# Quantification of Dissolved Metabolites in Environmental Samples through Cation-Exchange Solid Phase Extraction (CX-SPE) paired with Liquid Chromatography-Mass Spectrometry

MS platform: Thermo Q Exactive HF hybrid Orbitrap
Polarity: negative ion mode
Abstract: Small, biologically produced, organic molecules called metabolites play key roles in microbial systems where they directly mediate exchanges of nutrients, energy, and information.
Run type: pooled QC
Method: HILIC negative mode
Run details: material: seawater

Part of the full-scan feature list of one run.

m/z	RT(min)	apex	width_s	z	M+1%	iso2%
61.987	0.08	3.7e7	3	-	-	-
116.928	0.08	2.9e7	3	-	-	-
107.035	0.08	1.4e7	4	-	-	-
83.024	0.08	1.4e7	4	-	-	-
145.051	0.08	6.4e6	4	-	-	-
68.013	0.08	6.4e6	3	-	-	-
122.035	0.08	6.2e6	3	-	-	-
136.051	0.08	5.2e6	4	-	-	-
82.029	0.08	3.3e6	3	-	-	-
108.020	0.08	3.3e6	4	-	-	-
133.051	0.08	3.1e6	4	-	-	-
117.928	0.08	3.1e6	4	-	-	-
86.024	0.08	2.8e6	3	-	-	-
98.024	0.08	2.6e6	3	-	-	-
97.040	0.08	2.2e6	4	-	-	-
99.925	0.08	1.8e6	4	-	-	-
96.008	0.08	1.8e6	3	-	-	-
69.008	0.08	1.6e6	3	-	-	-
114.019	0.08	1.4e6	3	-	-	-
94.029	0.08	1.2e6	3	-	-	-
115.920	0.08	7.6e5	4	-	-	-
100.039	0.08	7.5e5	3	-	-	-
154.062	0.08	7.2e5	6	-	-	-
126.030	0.08	7.1e5	5	-	-	-
169.052	0.08	6.8e5	6	-	-	-
87.008	0.08	5.5e5	3	-	-	-
76.003	0.08	5.3e5	5	-	-	-
165.041	0.08	5.1e5	4	-	-	-
185.083	0.08	5.0e5	5	-	-	-
112.003	0.08	4.8e5	3	-	-	-
84.008	0.08	4.7e5	3	-	-	-
141.020	0.08	3.6e5	5	-	-	-
112.998	0.08	3.4e5	4	-	-	-
84.044	0.08	3.3e5	6	-	-	-
156.012	0.09	1.8e7	25	1	7	5
72.992	0.09	1.5e7	4	-	-	-
88.039	0.09	5.9e6	4	-	-	-
85.999	0.09	5.8e6	4	-	-	-
96.959	0.09	4.3e6	5	-	-	-
82.953	0.09	3.5e6	5	-	-	-
85.028	0.09	3.3e6	4	-	-	-
100.003	0.09	2.3e6	5	-	-	-
137.940	0.09	2.0e6	10	-	-	-
95.979	0.09	1.8e6	4	-	-	-
343.995	0.09	1.8e6	4	-	-	-
84.950	0.09	1.3e6	5	-	-	-
75.008	0.09	1.3e6	13	-	-	-
184.007	0.09	1.1e6	4	1	7	-
72.008	0.09	4.7e5	24	-	-	-
115.003	0.09	4.6e5	8	-	-	-
71.013	0.09	4.2e5	4	-	-	-
112.985	0.09	4.1e5	14	-	-	-
92.049	0.09	3.8e5	21	-	-	-
99.055	0.09	3.4e5	7	-	-	-
212.075	0.11	1.5e8	23	1	10	4
73.016	0.11	8.4e6	5	-	-	-
210.059	0.11	8.3e6	4	-	-	-
74.024	0.11	2.6e6	4	-	-	-
135.944	0.13	5.0e6	12	-	-	-
284.268	0.13	3.6e5	452	-	-	-
130.040	0.16	9.5e5	22	-	-	-
90.009	0.16	4.9e5	15	-	-	-
123.055	0.16	4.6e5	4	-	-	-
116.024	0.16	3.7e5	5	-	-	-
172.062	0.16	3.7e5	4	-	-	-
89.013	0.16	3.2e5	5	-	-	-
61.996	0.21	3.6e5	58	-	-	-
99.019	0.22	2.9e5	16	-	-	-
106.040	0.24	1.7e7	15	-	-	-
83.024	0.24	2.3e6	34	-	-	-
109.040	0.24	2.1e6	24	-	-	-
91.029	0.24	1.8e6	24	-	-	-
82.040	0.24	1.5e6	12	1	3	-
92.024	0.24	1.2e6	15	-	-	-
133.051	0.24	8.1e5	23	-	-	-
81.045	0.24	6.5e5	11	-	-	-
82.029	0.24	5.8e5	16	-	-	-
123.055	0.24	5.6e5	30	-	-	-
110.035	0.24	5.6e5	14	-	-	-
122.035	0.24	5.4e5	14	-	-	-
107.024	0.24	4.4e5	14	-	-	-
123.067	0.24	3.1e5	7	-	-	-
162.078	0.24	2.9e5	14	-	-	-
61.987	0.29	2.6e6	12	-	-	-
118.040	0.41	6.0e5	23	-	-	-
122.035	0.43	4.3e5	8	-	-	-
96.976	0.65	3.1e5	8	-	-	-
61.987	0.76	2.0e6	9	-	-	-
120.056	0.82	1.3e6	7	1	5	-
130.040	0.82	9.6e5	7	-	-	-
131.035	0.82	7.3e5	7	-	-	-
118.040	0.82	6.9e5	7	-	-	-
159.067	0.82	6.0e5	7	-	-	-
146.072	0.82	3.6e5	7	-	-	-
177.078	0.82	3.4e5	7	-	-	-
123.067	0.82	3.0e5	5	-	-	-
106.040	0.83	1.7e7	7	1	5	-
107.035	0.83	2.3e6	25	-	-	-
109.040	0.83	1.9e6	25	-	-	-
132.056	0.83	1.7e6	7	1	9	7
121.051	0.83	9.8e5	25	-	-	-
145.051	0.83	9.3e5	25	-	-	-
105.045	0.83	8.5e5	7	-	-	-
92.024	0.83	8.4e5	12	-	-	-
133.051	0.83	7.2e5	7	-	-	-
163.062	0.83	6.6e5	25	-	-	-
136.051	0.83	6.0e5	25	-	-	-
157.051	0.83	5.8e5	7	1	9	-
148.051	0.83	5.6e5	25	1	8	-
147.067	0.83	5.1e5	7	-	-	-
150.067	0.83	4.9e5	7	-	-	-
68.013	0.83	4.8e5	12	-	-	-
186.078	0.83	4.7e5	7	1	12	-
122.035	0.83	4.3e5	5	-	-	-
90.009	0.83	3.8e5	5	-	-	-
110.035	0.83	3.8e5	7	-	-	-
135.067	0.83	3.4e5	25	-	-	-
162.067	0.83	3.3e5	7	-	-	-
144.056	0.83	3.3e5	7	-	-	-
116.024	0.83	3.3e5	5	-	-	-
175.062	0.83	3.3e5	7	-	-	-
173.083	0.83	3.0e5	6	-	-	-
138.066	0.83	2.9e5	6	-	-	-
162.078	0.83	2.7e5	25	-	-	-
198.078	0.83	2.7e5	7	1	10	-
205.160	0.85	5.7e5	514	-	-	-
96.976	0.85	3.3e5	12	-	-	-
61.987	0.87	2.1e6	5	-	-	-
66.009	0.93	2.7e5	12	-	-	-
61.987	0.96	2.1e6	7	-	-	-
96.976	1.01	3.4e5	12	-	-	-
92.024	1.02	1.1e6	17	-	-	-
122.035	1.02	4.7e5	21	-	-	-
80.964	1.04	5.6e5	27	-	-	-
66.009	1.04	3.6e5	17	-	-	-
61.987	1.10	1.9e6	17	-	-	-
105.045	1.13	7.2e5	17	-	-	-
172.062	1.13	3.2e5	25	-	-	-
96.976	1.16	3.5e5	7	-	-	-
96.976	1.27	3.5e5	8	-	-	-
239.068	1.40	1.6e6	8	1	10	3
238.072	1.40	5.1e5	7	-	-	-
120.056	1.43	9.8e5	24	1	7	-
90.009	1.43	3.7e5	6	-	-	-
222.077	1.43	3.1e5	7	1	19	-
210.041	1.47	7.3e5	6	1	8	-
199.170	1.47	6.8e5	17	1	14	-
61.987	1.49	2.0e6	4	-	-	-
211.036	1.49	6.0e5	8	-	-	-
82.040	1.51	1.0e6	20	-	-	-
68.013	1.51	5.5e5	20	-	-	-
122.035	1.51	4.0e5	12	-	-	-
171.138	1.54	1.4e6	7	1	10	-
96.976	1.54	3.8e5	9	-	-	-
241.047	1.54	3.0e5	6	-	-	-
253.087	1.55	1.3e6	7	1	19	-
157.123	1.57	5.8e6	6	1	10	-
65.013	1.57	1.5e6	17	-	-	-
177.078	1.57	3.0e5	18	-	-	-
93.008	1.57	2.7e5	9	-	-	-
298.055	1.58	2.3e6	7	1	20	-
194.082	1.60	9.4e5	8	-	-	-
141.000	1.61	7.2e5	11	1	10	-
131.035	1.61	6.1e5	14	-	-	-
157.051	1.61	5.1e5	13	-	-	-
210.060	1.61	4.5e5	13	-	-	-
107.024	1.61	3.3e5	17	-	-	-
194.046	1.61	2.9e5	8	-	-	-
172.062	1.61	2.8e5	11	-	-	-
212.075	1.63	3.3e8	11	1	11	4
61.995	1.63	6.3e6	78	-	-	-
227.038	1.63	2.6e6	6	1	9	4
109.040	1.63	1.5e6	18	-	-	-
182.009	1.63	1.4e6	7	-	-	-
107.043	1.63	8.7e5	4	-	-	-
92.024	1.63	8.0e5	7	-	-	-
145.051	1.63	7.3e5	10	-	-	-
105.045	1.63	6.8e5	5	-	-	-
133.051	1.63	5.7e5	5	-	-	-
163.062	1.63	5.4e5	9	-	-	-
136.051	1.63	5.2e5	9	-	-	-
147.067	1.63	4.9e5	11	-	-	-
159.067	1.63	4.4e5	4	-	-	-
110.035	1.63	4.4e5	5	-	-	-
246.057	1.63	3.2e5	298	-	-	-
202.108	1.63	3.1e5	6	-	-	-
165.055	1.63	2.9e5	6	-	-	-
212.878	1.63	2.8e5	6	-	-	-
211.277	1.63	2.8e5	10	-	-	-
198.078	1.63	2.8e5	12	-	-	-
148.112	1.63	2.7e5	11	-	-	-
61.116	1.63	2.7e5	23	-	-	-
143.107	1.64	5.4e6	6	1	10	-
62.996	1.64	5.3e6	310	1	2	-
61.987	1.64	2.9e6	15	-	-	-
96.976	1.64	5.0e5	23	-	-	-
177.092	1.64	4.8e5	7	-	-	-
226.054	1.64	4.1e5	11	-	-	-
163.014	1.64	3.5e5	6	-	-	-
283.639	1.64	3.1e5	13	-	-	-
